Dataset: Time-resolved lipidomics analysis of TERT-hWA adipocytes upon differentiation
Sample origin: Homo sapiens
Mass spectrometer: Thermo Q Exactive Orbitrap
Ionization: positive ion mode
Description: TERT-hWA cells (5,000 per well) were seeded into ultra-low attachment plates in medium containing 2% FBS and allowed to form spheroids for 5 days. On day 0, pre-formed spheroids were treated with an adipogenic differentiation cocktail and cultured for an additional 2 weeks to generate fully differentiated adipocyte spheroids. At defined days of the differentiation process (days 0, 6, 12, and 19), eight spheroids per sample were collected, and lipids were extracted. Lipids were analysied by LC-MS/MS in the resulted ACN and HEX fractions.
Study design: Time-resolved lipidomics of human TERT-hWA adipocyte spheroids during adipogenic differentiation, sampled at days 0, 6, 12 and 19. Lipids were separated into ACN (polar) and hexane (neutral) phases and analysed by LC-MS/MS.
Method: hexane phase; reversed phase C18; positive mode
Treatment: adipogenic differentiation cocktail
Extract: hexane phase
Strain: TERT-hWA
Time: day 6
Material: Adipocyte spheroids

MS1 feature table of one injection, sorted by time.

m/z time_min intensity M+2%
352.234 9.45 3.8e4 -
281.165 9.45 3.1e4 -
742.763 9.45 2.8e4 -
371.885 9.45 2.8e4 -
361.856 9.45 2.7e4 -
906.827 9.45 2.4e4 -
280.249 9.45 2.3e4 -
581.397 9.50 7.4e4 -
255.059 9.54 2.3e5 -
271.116 9.54 4.5e4 -
317.305 9.54 2.9e4 -
335.175 9.54 2.6e4 -
268.155 9.54 2.6e4 -
351.100 9.58 1.3e5 -
256.080 9.58 2.7e4 -
398.890 9.58 2.5e4 -
282.192 9.58 2.3e4 -
261.110 9.63 5.4e4 -
281.173 9.63 5.1e4 -
433.366 9.63 3.0e4 -
271.153 9.63 2.6e4 -
294.264 9.63 2.6e4 -
573.851 9.67 6.3e4 -
269.075 9.67 4.4e4 -
256.851 9.67 3.2e4 -
338.342 9.67 2.4e4 -
336.129 9.72 6.6e4 -
441.789 9.72 4.7e4 -
383.331 9.72 4.2e4 -
409.272 9.72 3.4e4 -
674.775 9.76 3.9e4 -
346.010 9.76 3.2e4 -
497.259 9.76 3.2e4 -
525.301 9.81 1.3e5 -
317.115 9.81 9.2e4 -
385.347 9.81 5.8e4 -
499.905 9.81 4.2e4 -
348.991 9.81 3.7e4 -
257.100 9.81 2.5e4 -
539.408 9.85 1.8e5 -
271.033 9.85 7.5e4 -
330.264 9.85 2.7e4 -
265.180 9.85 2.5e4 -
555.382 9.89 5.3e4 -
562.484 9.94 1.5e5 -
580.495 9.94 1.1e5 -
360.363 9.94 8.2e4 -
460.473 9.94 6.3e4 -
340.931 9.94 4.2e4 -
434.781 9.94 3.6e4 -
283.973 9.94 2.7e4 -
303.290 9.94 2.6e4 -
517.426 9.98 2.2e5 29
692.481 9.98 1.2e5 -
647.424 9.98 9.1e4 -
615.429 9.98 8.6e4 -
301.901 9.98 6.1e4 -
560.423 9.98 4.9e4 -
408.919 9.98 4.1e4 -
335.221 9.98 3.4e4 -
271.227 9.98 2.9e4 -
507.860 9.98 2.9e4 -
688.523 9.98 2.7e4 -
489.877 9.98 2.5e4 -
999.291 10.03 1.7e5 -
998.290 10.03 1.6e5 -
380.280 10.03 3.5e4 -
288.956 10.03 3.4e4 -
366.264 10.03 3.4e4 -
631.810 10.07 3.3e4 -
375.067 10.07 2.9e4 -
565.819 10.07 2.6e4 -
458.862 10.07 2.4e4 -
713.534 10.12 7.1e4 -
569.400 10.12 6.8e4 -
708.578 10.12 6.7e4 -
358.332 10.12 3.1e4 -
431.239 10.12 2.6e4 -
698.792 10.12 2.4e4 -
554.563 10.16 2.1e5 -
531.487 10.16 2.1e5 -
836.584 10.16 1.8e5 23
406.330 10.16 3.5e4 -
520.439 10.16 3.4e4 -
284.222 10.16 2.7e4 -
329.230 10.16 2.6e4 -
309.204 10.21 6.6e4 -
425.215 10.21 5.8e4 -
260.194 10.21 2.9e4 -
672.500 10.25 1.2e5 -
542.515 10.25 4.1e4 -
313.162 10.25 3.2e4 -
452.338 10.25 3.1e4 -
576.500 10.30 2.7e5 -
383.205 10.30 2.2e5 -
686.552 10.30 1.3e5 -
635.445 10.30 1.1e5 -
736.610 10.30 7.8e4 -
514.484 10.30 5.5e4 -
548.505 10.30 4.2e4 -
